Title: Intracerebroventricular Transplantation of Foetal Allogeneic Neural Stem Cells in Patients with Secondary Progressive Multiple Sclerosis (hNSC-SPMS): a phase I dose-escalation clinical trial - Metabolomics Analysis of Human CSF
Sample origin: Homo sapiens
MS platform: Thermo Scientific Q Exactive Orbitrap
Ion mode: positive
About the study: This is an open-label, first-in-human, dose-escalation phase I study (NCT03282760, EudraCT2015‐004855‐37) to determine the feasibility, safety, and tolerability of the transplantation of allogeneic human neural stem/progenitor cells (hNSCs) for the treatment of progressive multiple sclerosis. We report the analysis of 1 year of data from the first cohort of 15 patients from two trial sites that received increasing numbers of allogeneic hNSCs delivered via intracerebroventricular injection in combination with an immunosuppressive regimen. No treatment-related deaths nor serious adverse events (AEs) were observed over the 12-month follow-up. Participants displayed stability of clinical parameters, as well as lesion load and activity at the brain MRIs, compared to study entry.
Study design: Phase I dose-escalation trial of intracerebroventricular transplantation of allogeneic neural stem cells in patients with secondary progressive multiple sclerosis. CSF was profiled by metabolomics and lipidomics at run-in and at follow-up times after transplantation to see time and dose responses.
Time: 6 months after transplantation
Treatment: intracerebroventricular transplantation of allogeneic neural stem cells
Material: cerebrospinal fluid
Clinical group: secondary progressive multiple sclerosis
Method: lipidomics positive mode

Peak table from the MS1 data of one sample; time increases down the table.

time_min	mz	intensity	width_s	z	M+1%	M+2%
0.64	435.055	4.2e4	5	-	-	-
0.64	415.151	4.1e4	5	-	-	-
0.64	280.954	2.9e4	10	-	-	-
0.64	358.066	2.5e4	6	-	-	-
0.66	286.037	8.3e4	6	-	-	-
0.66	367.041	5.8e4	8	-	-	-
0.66	287.034	5.7e4	8	-	-	-
0.66	391.091	4.4e4	5	-	-	-
0.66	487.279	3.6e4	10	-	-	-
0.66	521.184	2.1e4	8	-	-	-
0.68	309.206	1.9e5	5	-	-	-
0.68	345.046	1.5e5	8	-	-	-
0.68	279.030	1.3e5	8	-	-	-
0.68	339.042	1.1e5	8	-	-	-
0.68	301.012	6.1e4	6	-	-	-
0.68	361.024	6.0e4	8	-	-	-
0.68	367.028	5.4e4	6	-	-	-
0.68	385.119	4.8e4	5	-	-	-
0.68	331.188	3.6e4	6	-	-	-
0.68	347.044	3.2e4	6	-	-	-
0.68	415.037	2.9e4	9	-	-	-
0.68	449.032	2.9e4	6	-	-	-
0.68	424.217	1.8e4	9	-	-	-
0.70	225.071	2.9e4	9	-	-	-
0.70	367.245	2.7e4	8	-	-	-
0.70	369.262	2.3e4	6	-	-	-
0.70	168.113	2.2e4	10	-	-	-
0.74	209.128	3.1e4	36	-	-	-
0.74	186.149	2.5e4	35	-	-	-
0.76	331.105	2.7e5	8	-	-	-
0.76	329.126	2.7e5	8	1	21	-
0.76	271.048	2.6e5	8	-	-	-
0.76	266.069	2.6e5	6	-	-	-
0.76	285.117	2.6e5	8	-	-	-
0.76	338.108	2.5e5	6	-	-	-
0.76	228.021	2.2e5	8	-	-	-
0.76	334.116	2.1e5	6	-	-	-
0.76	249.057	1.9e5	6	-	-	-
0.76	265.089	1.9e5	8	-	-	-
0.76	397.083	1.8e5	6	-	-	-
0.76	266.087	1.7e5	6	-	-	-
0.76	229.019	1.5e5	8	-	-	-
0.76	359.119	1.3e5	6	-	-	-
0.76	286.099	1.2e5	6	-	-	-
0.76	251.037	1.2e5	8	-	-	-
0.76	137.719	1.2e5	6	-	-	-
0.76	287.097	1.1e5	8	-	-	-
0.76	375.030	1.1e5	6	-	-	-
0.76	209.011	1.0e5	6	-	-	-
0.76	230.000	1.0e5	8	-	-	-
0.76	302.057	9.9e4	6	-	-	-
0.76	252.035	9.7e4	8	-	-	-
0.76	343.088	9.3e4	6	-	-	-
0.76	288.078	9.3e4	6	-	-	-
0.76	230.981	8.5e4	6	-	-	-
0.76	230.998	7.8e4	8	-	-	-
0.76	357.139	7.3e4	6	-	-	-
0.76	253.016	7.2e4	10	-	-	-
0.76	268.089	6.9e4	8	-	-	-
0.76	253.996	6.4e4	6	-	-	-
0.76	208.031	6.4e4	6	-	-	-
0.76	270.068	6.2e4	10	-	-	-
0.76	209.028	5.9e4	5	-	-	-
0.76	254.014	5.7e4	6	-	-	-
0.76	241.074	5.5e4	13	-	-	-
0.76	192.980	5.3e4	6	-	-	-
0.76	289.076	5.2e4	10	-	-	-
0.76	413.060	4.5e4	5	-	-	-
0.76	191.000	4.5e4	8	-	-	-
0.76	290.058	4.3e4	8	-	-	-
0.76	611.166	3.6e4	35	-	-	-
0.76	188.176	3.4e4	37	-	-	-
0.76	230.175	3.3e4	39	-	-	-
0.76	241.049	2.7e4	33	-	-	-
0.76	220.971	2.5e4	36	-	-	-
0.76	239.149	2.5e4	28	-	-	-
0.76	139.018	2.4e4	27	-	-	-
0.76	181.072	2.1e4	17	-	-	-
0.76	146.154	2.0e4	28	-	-	-
0.78	419.065	5.7e4	6	-	-	-
0.78	133.065	4.4e4	8	-	-	-
0.78	515.275	4.2e4	11	-	-	-
0.78	208.040	4.1e4	5	-	-	-
0.78	340.106	3.3e4	5	-	-	-
0.78	156.102	2.9e4	37	-	-	-
0.78	210.149	2.0e4	19	-	-	-
0.80	295.117	2.6e5	6	1	21	-
0.80	519.197	2.5e5	6	1	32	-
0.80	135.080	1.8e5	8	-	-	-
0.80	488.300	1.5e5	9	-	-	-
0.80	142.035	1.5e5	65	-	-	-
0.80	490.280	1.4e5	8	-	-	-
0.80	504.295	1.3e5	8	1	34	-
0.80	516.332	1.2e5	6	1	24	-
0.80	529.291	1.2e5	9	1	43	-
0.80	183.061	1.0e5	68	-	-	-
0.80	227.106	8.7e4	82	-	-	-
0.80	389.015	6.4e4	37	1	41	37
0.80	146.117	4.6e4	42	-	-	-
0.80	546.306	3.9e4	5	-	-	-
0.80	148.133	3.1e4	39	-	-	-
0.80	513.006	2.9e4	31	-	-	-
0.80	144.032	2.8e4	36	-	-	-
0.80	184.057	2.6e4	28	-	-	-
0.80	483.154	2.4e4	27	-	-	-
0.80	154.122	2.0e4	10	-	-	-
0.80	174.112	1.9e4	24	-	-	-
0.83	455.253	8.2e4	5	-	-	-
0.83	431.004	5.2e4	32	-	-	-
0.83	558.171	4.2e4	42	-	-	-
0.83	486.995	4.2e4	36	-	-	-
0.83	204.090	4.0e4	62	-	-	-
0.83	300.289	3.6e4	12	-	-	-
0.83	169.133	3.2e4	41	-	-	-
0.83	392.287	3.1e4	40	-	-	-
0.83	517.291	2.9e4	6	-	-	-
0.83	596.223	2.6e4	26	-	-	-
0.83	670.242	2.6e4	31	-	-	-
0.85	241.086	2.3e5	62	-	-	-
0.85	206.077	8.8e4	56	-	-	-
0.85	222.055	8.3e4	62	-	-	-
0.85	471.018	4.0e4	37	-	-	-
0.85	559.301	3.0e4	6	-	-	-
0.85	350.001	2.3e4	30	-	-	-
0.85	307.063	2.2e4	21	-	-	-
0.85	446.981	2.1e4	10	-	-	-
0.85	188.128	2.0e4	17	-	-	-
0.87	404.993	6.0e4	35	-	-	-
0.87	202.056	3.9e4	36	-	-	-
0.87	280.954	2.8e4	21	-	-	-
0.87	186.112	2.0e4	18	-	-	-
0.87	185.059	1.9e4	13	-	-	-
0.89	249.185	4.0e4	7	-	-	-
0.89	171.113	2.8e4	37	-	-	-
0.91	353.069	6.4e4	9	-	-	-
0.91	349.000	6.3e4	32	-	-	-
0.91	199.039	5.4e4	61	-	-	-
0.91	168.113	2.0e4	18	-	-	-
0.91	503.085	1.9e4	9	-	-	-
0.93	431.315	4.2e4	7	-	-	-
0.93	160.045	3.7e4	35	-	-	-
0.93	182.032	3.6e4	40	-	-	-
0.93	397.141	2.2e4	17	-	-	-
0.93	206.989	1.9e4	12	-	-	-
0.93	251.149	1.6e4	9	-	-	-
0.95	399.177	2.6e4	18	-	-	-
0.95	225.072	2.5e4	18	-	-	-
0.95	521.184	2.1e4	18	-	-	-
0.95	176.023	1.6e4	8	-	-	-
0.98	228.269	1.5e5	10	1	16	-
0.98	486.095	9.4e4	5	-	-	-
0.98	489.225	2.2e4	13	-	-	-
1.00	221.087	4.0e4	37	-	-	-
1.00	427.088	2.4e4	5	-	-	-
1.00	364.979	2.3e4	19	-	-	-
1.00	187.083	1.8e4	13	-	-	-
1.02	158.012	1.0e5	61	-	-	-
1.02	582.206	2.7e4	28	-	-	-
1.02	368.072	1.6e4	16	-	-	-
1.04	429.047	7.6e4	12	-	-	-
1.04	179.076	4.0e4	37	-	-	-
1.04	383.047	3.5e4	22	-	-	-
1.04	379.130	2.9e4	16	-	-	-
1.04	408.117	2.3e4	7	-	-	-
1.04	242.124	2.1e4	18	-	-	-
1.04	194.118	1.7e4	8	-	-	-
1.06	487.280	3.4e4	9	-	-	-
1.06	290.269	3.2e4	22	-	-	-
1.06	367.245	2.3e4	18	-	-	-
1.06	144.102	2.2e4	14	-	-	-
1.06	381.167	1.9e4	10	-	-	-
1.06	347.005	1.7e4	14	-	-	-
1.06	635.148	1.6e4	13	-	-	-
1.09	487.092	1.6e5	8	1	38	23
1.09	367.070	5.2e4	32	-	-	-
1.09	465.110	5.2e4	6	-	-	-
1.09	322.990	4.4e4	48	-	-	-
1.09	301.141	3.8e4	44	-	-	-
1.09	407.101	3.4e4	5	-	-	-
1.09	257.211	3.0e4	5	-	-	-
1.09	262.150	2.8e4	33	-	-	-
1.09	300.024	2.1e4	13	-	-	-
1.09	593.157	2.1e4	31	-	-	-
1.09	328.090	1.9e4	16	-	-	-
1.09	301.044	1.9e4	14	-	-	-
1.09	282.014	1.8e4	8	-	-	-
1.11	309.206	2.4e5	8	1	22	-
1.11	447.099	1.2e5	11	-	-	-
1.11	503.066	7.6e4	8	-	-	-
1.11	385.119	6.2e4	8	-	-	-
1.11	202.129	5.1e4	65	-	-	-
1.11	199.075	4.2e4	57	-	-	-
1.11	449.096	2.6e4	6	-	-	-
1.11	218.033	2.4e4	18	-	-	-
1.11	363.156	2.2e4	16	-	-	-
1.11	420.970	2.2e4	18	-	-	-
1.11	338.967	1.8e4	13	-	-	-
1.13	186.079	2.3e5	109	-	-	-
1.13	158.049	4.1e4	37	-	-	-
1.13	260.080	3.7e4	59	-	-	-
1.13	264.172	3.4e4	39	-	-	-
1.13	671.218	3.3e4	36	-	-	-
1.13	218.175	2.9e4	36	-	-	-
1.13	201.097	2.2e4	16	-	-	-
1.13	246.144	2.1e4	14	-	-	-
1.13	208.133	2.1e4	18	-	-	-
1.15	327.253	6.4e4	33	-	-	-
1.15	313.274	3.2e4	37	-	-	-
1.15	206.175	3.0e4	41	-	-	-
1.17	334.116	2.7e5	7	-	-	-
1.17	359.056	1.4e5	12	-	-	-
1.17	419.065	9.1e4	7	-	-	-
1.17	137.719	8.8e4	5	-	-	-
1.17	360.150	7.6e4	5	-	-	-
1.17	185.086	7.0e4	82	-	-	-
1.17	291.195	5.0e4	10	-	-	-
1.17	435.042	5.0e4	6	-	-	-
1.19	140.002	2.3e5	95	-	-	-
1.19	287.097	2.3e5	7	-	-	-
1.19	253.016	2.0e5	7	-	-	-
1.19	253.996	1.6e5	6	-	-	-
1.19	271.065	1.6e5	7	-	-	-
1.19	272.047	1.2e5	7	-	-	-
1.19	290.058	9.8e4	7	-	-	-
1.19	333.085	9.6e4	7	-	-	-
1.19	413.061	9.6e4	9	-	-	-
1.19	208.040	9.4e4	7	-	-	-
1.19	291.038	8.7e4	7	-	-	-
1.19	241.074	8.0e4	9	-	-	-
1.19	327.147	6.6e4	10	-	-	-
1.19	171.149	6.4e4	64	-	-	-
1.19	310.096	5.9e4	6	-	-	-
1.19	345.084	5.2e4	5	-	-	-
1.19	187.144	4.0e4	62	-	-	-
1.19	185.128	3.9e4	54	-	-	-
1.19	762.179	3.5e4	23	-	-	-
1.21	415.087	2.6e5	7	-	-	-
1.21	169.052	2.5e5	5	-	-	-
1.21	284.047	2.5e5	6	-	-	-
1.21	267.034	2.4e5	6	-	-	-
1.21	266.998	2.4e5	6	-	-	-
1.21	303.055	2.4e5	5	-	-	-
1.21	192.091	2.3e5	6	-	-	-
1.21	230.998	2.3e5	7	-	-	-
1.21	288.079	2.3e5	7	-	-	-
1.21	208.031	2.2e5	7	-	-	-
1.21	268.089	2.0e5	7	-	-	-
1.21	193.050	1.9e5	5	-	-	-
1.21	185.082	1.9e5	81	1	18	-
1.21	289.076	1.8e5	7	-	-	-
1.21	270.068	1.8e5	7	-	-	-
1.21	170.034	1.6e5	6	-	-	-
1.21	254.014	1.6e5	7	-	-	-
1.21	177.126	1.5e5	6	-	-	-
1.21	192.980	1.4e5	7	-	-	-
1.21	153.021	1.4e5	5	-	-	-
1.21	308.025	1.3e5	7	-	-	-
1.21	170.117	1.2e5	108	-	-	-
1.21	134.640	1.2e5	6	-	-	-
1.21	194.047	1.1e5	5	-	-	-
1.21	291.056	1.1e5	6	-	-	-
1.21	345.102	9.1e4	5	-	-	-
1.21	253.145	8.9e4	9	-	-	-
1.21	438.615	8.5e4	7	-	-	-
1.21	235.118	8.4e4	5	-	-	-
1.21	345.067	8.3e4	6	-	-	-
1.21	247.012	8.2e4	7	-	-	-
1.21	447.164	7.8e4	10	-	-	-
1.21	308.116	7.7e4	9	-	-	-
1.21	273.027	7.2e4	6	-	-	-
1.21	396.069	6.6e4	6	-	-	-
1.21	286.009	6.6e4	6	-	-	-
1.21	273.045	6.6e4	6	-	-	-
1.21	176.985	6.3e4	6	-	-	-
1.21	268.066	5.7e4	5	-	-	-
1.21	705.211	5.4e4	61	-	-	-
1.21	419.262	5.1e4	32	-	-	-
1.21	371.315	5.0e4	23	-	-	-
1.21	194.070	4.8e4	5	-	-	-
1.21	153.102	4.7e4	62	-	-	-
1.21	211.990	4.4e4	5	-	-	-
1.21	327.095	3.7e4	50	-	-	-
1.23	435.055	2.5e5	5	-	-	-
1.23	361.007	1.3e5	5	-	-	-
1.23	455.253	1.0e5	6	-	-	-
1.23	473.081	1.0e5	6	-	-	-
1.23	382.044	8.9e4	5	-	-	-
1.23	237.079	7.8e4	7	-	-	-
1.23	397.200	5.9e4	9	-	-	-
1.23	743.239	4.3e4	29	-	-	-
1.23	377.196	4.1e4	48	-	-	-
1.23	325.023	4.0e4	54	-	-	-
1.23	485.273	3.7e4	36	-	-	-
1.23	145.133	3.6e4	19	-	-	-
1.25	373.294	2.7e5	6	-	-	-
1.25	411.250	1.4e5	9	-	-	-
1.25	431.348	9.1e4	9	-	-	-
1.25	397.293	7.6e4	13	-	-	-
1.25	670.218	5.7e4	45	-	-	-
1.25	313.143	4.9e4	28	-	-	-
1.25	184.045	4.7e4	61	-	-	-
1.25	241.216	3.9e4	61	-	-	-
1.27	390.321	1.3e5	8	-	-	-
1.27	244.103	9.9e4	92	-	-	-
1.27	200.023	4.3e4	61	-	-	-
1.30	404.993	4.8e4	15	-	-	-
1.30	361.102	3.9e4	33	-	-	-
1.30	262.149	3.4e4	15	-	-	-
1.30	283.263	3.3e4	32	-	-	-
1.30	290.269	3.2e4	13	-	-	-
1.30	330.009	3.1e4	11	-	-	-
1.30	157.097	2.5e4	14	-	-	-
1.30	141.983	2.3e4	9	-	-	-
1.32	251.164	7.7e4	34	-	-	-
1.32	249.185	5.4e4	8	-	-	-
1.32	349.000	4.9e4	15	-	-	-
1.32	158.117	4.0e4	60	-	-	-
1.32	597.200	3.8e4	56	-	-	-
1.32	642.210	3.2e4	11	-	-	-
1.32	288.992	3.0e4	11	-	-	-
1.32	198.989	2.5e4	10	-	-	-
1.32	286.997	2.5e4	9	-	-	-
1.34	326.093	8.6e4	68	-	-	-
1.34	342.071	5.7e4	48	-	-	-
1.34	140.986	4.8e4	55	-	-	-
1.34	201.063	4.3e4	61	-	-	-
1.34	281.952	3.2e4	15	-	-	-
1.34	243.119	3.2e4	14	-	-	-
1.34	202.056	3.1e4	11	-	-	-
1.34	501.086	2.9e4	8	-	-	-
1.34	338.341	2.6e4	9	-	-	-
1.34	418.222	2.6e4	8	-	-	-
1.34	169.133	2.3e4	11	-	-	-
1.34	208.133	2.2e4	6	-	-	-
1.36	389.015	4.7e4	15	-	-	-
1.36	335.125	4.5e4	43	-	-	-
1.36	146.117	4.4e4	19	-	-	-
1.38	486.095	1.1e5	8	-	-	-
1.38	496.340	8.9e4	8	-	-	-
1.38	367.070	6.1e4	16	-	-	-
1.38	218.106	4.4e4	47	-	-	-
1.38	274.274	3.9e4	38	-	-	-
1.38	569.192	2.9e4	11	-	-	-
1.40	301.140	4.4e4	14	-	-	-
1.40	303.077	4.1e4	46	-	-	-
1.40	182.032	2.9e4	10	-	-	-
1.40	273.167	2.5e4	9	-	-	-
1.42	239.149	3.2e4	10	-	-	-
1.42	670.242	2.4e4	10	-	-	-
1.44	595.202	1.1e5	64	-	-	-
1.44	539.128	7.6e4	6	-	-	-
1.44	505.177	4.6e4	43	-	-	-
1.46	521.118	2.0e5	5	1	45	-
1.46	561.110	1.9e5	6	1	43	-
1.46	556.154	1.9e5	4	-	-	-
1.46	487.093	1.6e5	10	1	33	18
1.46	597.180	1.4e5	6	1	48	-
1.46	465.110	8.0e4	6	-	-	-
1.46	503.066	5.9e4	6	-	-	-
1.46	269.247	3.8e4	61	-	-	-
1.46	611.167	3.8e4	14	-	-	-
1.46	313.273	3.3e4	11	-	-	-
1.48	405.106	2.8e5	5	-	-	-
1.48	422.133	1.8e5	7	-	-	-
1.48	385.243	1.6e5	7	-	-	-
1.48	303.253	1.5e5	5	-	-	-
1.48	200.997	5.7e4	54	-	-	-
1.48	521.136	3.9e4	62	-	-	-
1.48	167.154	3.0e4	16	-	-	-
1.51	618.100	1.8e5	5	-	-	-
1.51	161.066	1.6e5	86	-	-	-
1.51	479.319	6.6e4	28	-	-	-
1.51	139.123	3.2e4	15	-	-	-
1.53	633.151	7.9e4	7	-	-	-
1.55	545.120	2.8e5	5	-	-	-
1.55	192.979	2.6e5	11	-	-	-
1.55	133.013	2.3e5	5	-	-	-
1.55	546.121	1.7e5	6	-	-	-
1.55	462.856	1.4e5	6	-	-	-
1.55	290.059	1.4e5	10	-	-	-
1.55	327.056	1.4e5	10	-	-	-
1.55	286.009	1.4e5	11	-	-	-
1.55	509.092	1.4e5	6	-	-	-
1.55	265.019	1.3e5	10	-	-	-
1.55	147.063	1.2e5	5	-	-	-
1.55	339.092	1.2e5	11	-	-	-
1.55	308.116	9.5e4	8	-	-	-
1.55	269.032	9.5e4	7	-	-	-
1.55	522.204	9.2e4	8	-	-	-
1.55	416.036	9.1e4	15	-	-	-
1.55	526.316	8.3e4	33	-	-	-
1.57	193.050	2.8e5	7	-	-	-
1.57	170.034	2.7e5	8	-	-	-
1.57	177.125	2.6e5	8	-	-	-
1.57	194.030	2.3e5	10	-	-	-
1.57	308.026	2.3e5	7	-	-	-
1.57	289.076	2.3e5	7	-	-	-
1.57	125.100	2.1e5	8	-	-	-
1.57	359.063	1.9e5	8	-	-	-
1.57	254.014	1.8e5	10	-	-	-
